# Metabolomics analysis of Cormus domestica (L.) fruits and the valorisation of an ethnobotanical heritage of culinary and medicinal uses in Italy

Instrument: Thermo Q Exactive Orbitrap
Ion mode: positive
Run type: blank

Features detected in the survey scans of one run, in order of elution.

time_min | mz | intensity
0.40 | 140.9615 | 3.6e5
0.40 | 195.0176 | 3.4e5
0.40 | 153.9078 | 3.0e5
0.40 | 242.9290 | 3.0e5
0.40 | 248.9004 | 3.0e5
0.40 | 122.9849 | 2.9e5
0.40 | 123.4889 | 2.8e5
0.40 | 136.0348 | 2.7e5
0.41 | 90.9476 | 7.8e5
0.41 | 186.9582 | 4.1e5
0.41 | 121.9840 | 3.8e5
0.41 | 86.0256 | 3.6e5
0.41 | 70.9803 | 3.6e5
0.41 | 79.0178 | 3.2e5
0.43 | 220.9344 | 5.2e5
0.43 | 152.9470 | 4.6e5
0.43 | 211.0027 | 3.3e5
0.43 | 178.9766 | 2.5e5
0.44 | 156.0419 | 1.4e6
0.44 | 145.0260 | 6.1e5
0.44 | 164.9973 | 5.9e5
0.44 | 142.9385 | 5.6e5
0.44 | 294.9388 | 5.2e5
0.44 | 214.9741 | 5.0e5
0.44 | 164.9204 | 4.6e5
0.44 | 200.9585 | 4.1e5
0.44 | 80.9478 | 3.4e5
0.44 | 171.0622 | 3.3e5
0.44 | 225.0183 | 2.9e5
0.45 | 104.1069 | 9.1e5
0.45 | 221.0420 | 8.5e5
0.45 | 172.0941 | 4.9e5
0.45 | 225.0343 | 3.1e5
0.45 | 164.1280 | 1.0e6
0.45 | 265.0230 | 9.0e5
0.45 | 282.9958 | 3.2e5
0.45 | 249.0454 | 3.1e5
0.46 | 180.0865 | 1.4e6
0.46 | 198.0971 | 1.1e6
0.46 | 280.9954 | 7.8e5
0.46 | 279.9876 | 4.5e5
0.46 | 288.9894 | 3.3e5
0.46 | 106.0862 | 9.0e5
0.47 | 227.9381 | 4.6e5
0.47 | 74.0963 | 2.0e6
0.47 | 127.0726 | 1.1e6
0.49 | 116.0705 | 1.1e6
0.49 | 154.0442 | 8.1e5
0.49 | 115.0365 | 5.9e5
0.49 | 365.1053 | 5.5e5
0.49 | 144.1018 | 4.9e5
0.49 | 177.0070 | 3.2e5
0.49 | 152.0472 | 2.4e6
0.49 | 88.1120 | 1.4e6
0.49 | 123.9643 | 1.1e6
0.49 | 143.0338 | 1.1e6
0.49 | 103.9554 | 6.4e5
0.49 | 136.0617 | 6.3e5
0.49 | 224.1279 | 4.9e5
0.49 | 139.0388 | 4.0e5
0.49 | 105.9537 | 2.9e5
0.50 | 144.9820 | 2.2e6
0.50 | 135.9817 | 2.1e6
0.50 | 139.9528 | 1.2e6
0.50 | 112.9657 | 1.2e6
0.50 | 122.9738 | 1.1e6
0.50 | 157.9634 | 1.1e6
0.50 | 148.9532 | 1.1e6
0.50 | 171.9790 | 9.0e5
0.50 | 98.9841 | 8.7e5
0.50 | 146.9802 | 8.4e5
0.50 | 137.9799 | 7.9e5
0.50 | 138.0912 | 7.3e5
0.50 | 210.1123 | 6.8e5
0.50 | 114.9639 | 6.7e5
0.50 | 108.0807 | 6.2e5
0.50 | 141.9511 | 6.0e5
0.50 | 159.9617 | 5.3e5
0.50 | 150.9514 | 4.8e5
0.50 | 166.0862 | 4.5e5
0.50 | 172.1330 | 4.4e5
0.50 | 139.0501 | 4.2e5
0.50 | 173.9771 | 4.2e5
0.50 | 166.9636 | 4.1e5
0.50 | 152.0705 | 3.9e5
0.50 | 86.0963 | 3.8e5
0.50 | 128.0705 | 3.6e5
0.50 | 130.0862 | 3.5e5
0.50 | 94.9551 | 3.5e5
0.50 | 163.1227 | 3.5e5
0.50 | 170.1174 | 3.2e5
0.50 | 168.1018 | 2.7e5
0.50 | 236.1281 | 2.6e5
0.50 | 135.0439 | 2.6e5
0.50 | 136.1120 | 1.9e6
0.50 | 161.9812 | 1.3e6
0.50 | 210.1487 | 8.1e5
0.50 | 166.1225 | 7.2e5
0.50 | 124.0392 | 6.8e5
0.50 | 196.1330 | 4.8e5
0.50 | 152.1069 | 4.5e5
0.50 | 205.0031 | 4.4e5
0.50 | 164.9770 | 4.2e5
0.50 | 132.1018 | 4.1e5
0.50 | 180.1018 | 3.9e5
0.50 | 223.9796 | 3.7e5
0.50 | 100.1120 | 3.7e5
0.50 | 119.9867 | 3.2e5
0.50 | 157.0106 | 3.0e5
0.50 | 231.0837 | 2.7e5
0.50 | 105.9711 | 2.6e5
0.51 | 222.1123 | 8.0e5
0.51 | 191.0226 | 7.5e5
0.51 | 146.1538 | 7.2e5
0.51 | 205.9874 | 7.0e5
0.51 | 138.0548 | 4.8e5
0.51 | 149.0232 | 4.0e5
0.51 | 156.1382 | 3.9e5
0.51 | 144.1382 | 3.8e5
0.51 | 240.1803 | 3.6e5
0.51 | 173.9847 | 2.4e6
0.51 | 107.0702 | 1.8e6
0.51 | 157.0833 | 9.8e5
0.51 | 89.0596 | 9.1e5
0.51 | 113.0596 | 7.3e5
0.51 | 151.0051 | 5.9e5
0.51 | 169.0465 | 3.3e5
0.51 | 149.9973 | 3.1e5
0.51 | 130.0498 | 3.0e5
0.51 | 114.0549 | 2.8e5
0.51 | 214.9881 | 2.6e5
0.52 | 136.9895 | 2.0e6
0.52 | 125.9861 | 1.3e6
0.52 | 208.1331 | 1.0e6
0.52 | 126.9814 | 7.5e5
0.52 | 171.0333 | 6.9e5
0.52 | 172.0324 | 6.3e5
0.52 | 152.1280 | 6.0e5
0.52 | 206.9949 | 2.8e5
0.52 | 142.0348 | 5.7e5
0.52 | 158.0124 | 4.9e5
0.54 | 125.9861 | 1.1e6
0.55 | 175.0255 | 4.6e5
0.62 | 143.0337 | 9.8e5
0.63 | 153.0546 | 3.5e5
0.66 | 152.9691 | 5.1e5
0.66 | 154.0443 | 4.1e5
0.66 | 118.9425 | 1.1e6
0.66 | 166.9846 | 4.0e5
0.67 | 126.9367 | 4.7e5
0.68 | 177.9558 | 1.1e6
0.69 | 168.9973 | 5.0e5
0.69 | 146.9739 | 4.6e5
0.70 | 187.0080 | 2.1e6
0.70 | 191.9716 | 2.0e6
0.70 | 143.0338 | 1.1e6
0.70 | 163.0180 | 9.8e5
0.70 | 201.0236 | 7.9e5
0.71 | 155.9741 | 6.0e5
0.71 | 135.0231 | 5.1e5
0.72 | 186.9926 | 8.9e5
0.72 | 75.0440 | 6.4e5
0.72 | 200.9723 | 4.7e5
0.72 | 145.9661 | 2.8e5
0.76 | 153.0545 | 2.7e5
0.78 | 153.0545 | 2.6e5
0.81 | 153.0545 | 3.3e5
0.81 | 143.0338 | 1.1e6
0.82 | 182.9850 | 4.8e5
0.82 | 125.9862 | 1.0e6
0.82 | 114.9715 | 4.6e5
0.85 | 128.0192 | 4.3e5
0.88 | 128.9507 | 4.9e5
0.90 | 153.0544 | 2.7e5
0.92 | 190.9874 | 2.6e5
0.93 | 147.9656 | 2.9e5
0.94 | 153.0545 | 3.2e5
1.02 | 143.0338 | 1.1e6
1.02 | 139.0389 | 4.0e5
1.03 | 99.0804 | 1.0e6
1.04 | 436.3421 | 4.2e5
1.07 | 153.0545 | 3.1e5
1.09 | 153.0545 | 2.7e5
1.14 | 153.0545 | 2.7e5
1.20 | 127.0753 | 4.0e5
1.23 | 153.0546 | 3.2e5
1.25 | 99.0440 | 1.5e6
1.28 | 153.0546 | 3.1e5
1.29 | 146.9441 | 3.2e5
1.33 | 130.9817 | 4.5e5
1.36 | 153.0543 | 3.1e5
1.43 | 153.0546 | 3.0e5
1.49 | 153.0546 | 2.9e5
1.50 | 90.9476 | 8.5e5
1.50 | 87.0440 | 6.8e5
1.54 | 153.0545 | 3.1e5
1.57 | 153.0546 | 2.8e5
1.60 | 163.9650 | 7.2e5
1.62 | 153.0545 | 3.0e5
1.63 | 167.9714 | 1.2e6
1.65 | 108.9582 | 4.6e5
1.69 | 143.0338 | 1.1e6
1.69 | 136.9531 | 1.1e6
1.69 | 153.0546 | 3.1e5
1.71 | 135.9453 | 3.7e5
1.77 | 148.9757 | 1.1e6
1.77 | 153.0546 | 3.0e5
1.81 | 143.0338 | 9.4e5
1.82 | 139.0388 | 3.7e5
1.86 | 105.0032 | 1.0e6
1.89 | 143.0338 | 1.0e6
1.95 | 143.0337 | 9.9e5
1.96 | 153.0545 | 3.0e5
2.00 | 143.0338 | 1.0e6
2.01 | 153.0545 | 2.8e5
2.09 | 113.0345 | 4.4e5
2.09 | 153.0546 | 3.3e5
2.16 | 127.0753 | 3.7e5
2.19 | 143.0338 | 9.8e5
2.19 | 227.9381 | 4.1e5
2.20 | 152.0472 | 1.2e6
2.25 | 153.0546 | 3.0e5
2.29 | 116.9718 | 1.2e6
2.29 | 128.9336 | 2.5e5
2.29 | 221.1535 | 3.8e5
2.33 | 143.0338 | 1.0e6
2.33 | 148.9757 | 9.6e5
2.36 | 143.0337 | 9.5e5
2.37 | 127.0752 | 3.4e5
2.42 | 143.0338 | 1.0e6
2.47 | 143.0337 | 1.0e6
2.50 | 143.0338 | 1.0e6
2.50 | 124.0968 | 3.9e5
2.50 | 148.9758 | 9.4e5
2.58 | 194.1175 | 1.7e6
2.58 | 178.1225 | 1.1e6
2.62 | 143.0338 | 9.7e5
2.62 | 152.1280 | 2.8e5
2.66 | 143.0338 | 8.9e5
2.70 | 139.0389 | 4.1e5
2.75 | 143.0338 | 9.0e5
2.76 | 125.9861 | 9.6e5
2.78 | 125.9861 | 9.3e5
2.80 | 139.0388 | 3.2e5
2.81 | 143.0337 | 8.7e5
2.83 | 143.0337 | 9.1e5
2.85 | 166.1226 | 2.6e5
2.88 | 125.9861 | 9.4e5
2.88 | 139.0389 | 3.6e5
2.90 | 143.0338 | 9.2e5
3.00 | 146.1538 | 4.6e5
3.01 | 125.9861 | 9.4e5
3.02 | 127.0753 | 4.1e5
3.06 | 143.0338 | 8.8e5
3.10 | 143.0337 | 8.4e5
3.12 | 125.9862 | 9.5e5
3.19 | 217.1044 | 8.8e5
3.19 | 125.9861 | 8.8e5
3.20 | 136.1120 | 9.5e5
3.23 | 139.0389 | 3.2e5
3.24 | 125.9862 | 1.0e6
3.25 | 148.9758 | 6.5e5
3.25 | 231.0838 | 3.3e5
3.29 | 125.9861 | 1.0e6
3.29 | 127.0753 | 4.5e5
3.29 | 148.9758 | 6.0e5
3.30 | 157.0834 | 2.1e6
3.31 | 125.9861 | 9.7e5
3.35 | 143.0338 | 8.7e5
3.35 | 180.1019 | 3.1e5
3.37 | 125.9862 | 1.0e6
3.41 | 125.9861 | 1.0e6
3.43 | 275.1101 | 2.6e5
3.43 | 148.9757 | 5.9e5
3.46 | 125.9862 | 9.7e5
3.46 | 148.9757 | 5.4e5
3.48 | 143.0338 | 7.9e5
3.48 | 187.0938 | 2.6e5
3.50 | 148.9757 | 5.6e5
3.51 | 173.9848 | 2.3e6
3.52 | 143.0338 | 8.0e5
3.52 | 174.0288 | 6.0e5
3.52 | 153.0521 | 4.2e5
3.52 | 243.0475 | 3.2e5
3.53 | 148.9758 | 5.1e5
3.54 | 154.9555 | 2.8e5
3.55 | 125.9861 | 9.4e5
3.56 | 173.9848 | 2.3e6
3.58 | 125.9862 | 1.0e6
3.58 | 148.9757 | 5.3e5
3.58 | 127.0753 | 4.7e5
3.61 | 284.2068 | 2.9e5
3.64 | 289.0894 | 2.6e5
3.64 | 139.0389 | 3.2e5
3.65 | 239.1488 | 3.6e5
3.65 | 174.1488 | 3.0e5
3.65 | 199.0575 | 5.0e5
3.65 | 197.0781 | 4.1e5
3.66 | 275.1101 | 3.5e5
3.67 | 173.9848 | 2.3e6
3.68 | 261.1308 | 6.0e5
3.70 | 148.9757 | 5.0e5
3.70 | 173.9848 | 2.4e6
3.71 | 125.9861 | 1.0e6
3.71 | 127.0752 | 4.5e5
3.73 | 156.0420 | 7.3e5
3.76 | 143.0337 | 8.0e5
3.76 | 195.0652 | 3.1e5
3.79 | 125.9861 | 1.0e6
3.81 | 114.0913 | 2.2e6
3.81 | 148.9758 | 4.8e5
3.82 | 173.9847 | 2.4e6
3.83 | 125.9861 | 1.1e6
3.83 | 148.9758 | 4.6e5
3.84 | 246.1699 | 2.9e5
3.86 | 143.0337 | 8.0e5
3.87 | 173.9848 | 2.4e6
3.88 | 328.1601 | 4.3e5
3.89 | 149.0233 | 4.7e5
3.92 | 125.0596 | 4.4e5
3.94 | 225.0731 | 3.4e5
3.95 | 143.0337 | 8.1e5
3.95 | 164.1200 | 2.7e5
3.96 | 201.1092 | 2.9e5
3.96 | 173.9848 | 2.5e6
3.96 | 319.1363 | 6.4e5
3.97 | 333.1155 | 6.8e5
3.97 | 196.0943 | 8.1e5
3.97 | 156.1018 | 5.7e5
3.97 | 174.1124 | 5.1e5
3.98 | 169.0466 | 3.6e5
3.98 | 128.1069 | 2.8e5
3.98 | 125.9861 | 1.1e6
3.98 | 188.1280 | 3.1e5
4.03 | 173.9848 | 2.5e6
4.03 | 148.9757 | 4.2e5
4.04 | 328.1602 | 4.3e5
4.04 | 314.1809 | 3.7e5
4.04 | 125.9861 | 1.1e6
4.04 | 333.1155 | 9.6e5
4.04 | 319.1363 | 8.2e5
4.04 | 305.1570 | 7.5e5
4.04 | 300.2017 | 4.0e5
4.05 | 283.1751 | 3.1e5
4.06 | 156.0807 | 9.4e5
4.06 | 167.0675 | 5.0e5
4.06 | 148.9757 | 4.0e5
4.08 | 143.0337 | 7.4e5
4.09 | 127.0752 | 6.4e5
4.09 | 125.9861 | 1.1e6
4.10 | 148.9757 | 3.8e5
4.12 | 125.9861 | 1.0e6
4.12 | 182.1149 | 6.8e5
4.12 | 160.1331 | 2.9e5
4.16 | 102.9702 | 2.2e6
4.17 | 211.0938 | 7.2e5
4.19 | 148.9758 | 4.3e5
4.20 | 125.9861 | 1.1e6
4.21 | 148.9758 | 3.7e5
4.24 | 102.9702 | 2.1e6
4.24 | 169.0859 | 9.4e5
4.24 | 216.1593 | 4.4e5
4.24 | 273.0944 | 2.6e5
4.26 | 143.0337 | 7.8e5
4.27 | 125.9861 | 1.0e6
4.27 | 130.0555 | 3.8e5
4.27 | 171.0988 | 2.3e6
4.29 | 143.0337 | 7.2e5
4.29 | 127.0752 | 6.3e5
4.29 | 191.0677 | 6.1e5
4.29 | 148.9758 | 4.0e5
4.29 | 208.1695 | 3.2e5
4.31 | 148.9758 | 3.7e5
4.32 | 125.9861 | 1.1e6
4.35 | 377.1417 | 1.4e6
4.35 | 349.1833 | 9.8e5
4.35 | 344.2279 | 9.5e5
4.35 | 372.1864 | 9.1e5
4.35 | 363.1625 | 8.7e5
4.35 | 358.2071 | 6.9e5
4.35 | 125.9862 | 1.2e6
4.35 | 148.9758 | 3.9e5
4.36 | 193.0834 | 1.3e6
4.36 | 111.0804 | 7.7e5
4.37 | 102.9702 | 2.0e6
4.38 | 155.0703 | 3.2e5
4.39 | 327.2013 | 3.8e5
4.39 | 149.1172 | 3.2e5
4.39 | 102.9702 | 2.0e6
4.40 | 127.0752 | 6.4e5
4.40 | 168.0079 | 4.0e5
4.40 | 256.1906 | 2.9e5
4.45 | 172.1695 | 5.5e5
4.47 | 125.9861 | 1.2e6
4.47 | 127.0752 | 6.8e5
4.47 | 232.1906 | 4.0e5
4.48 | 102.9702 | 2.0e6
4.48 | 137.9799 | 5.3e5
4.49 | 220.1695 | 3.0e5
4.50 | 195.0988 | 6.2e5
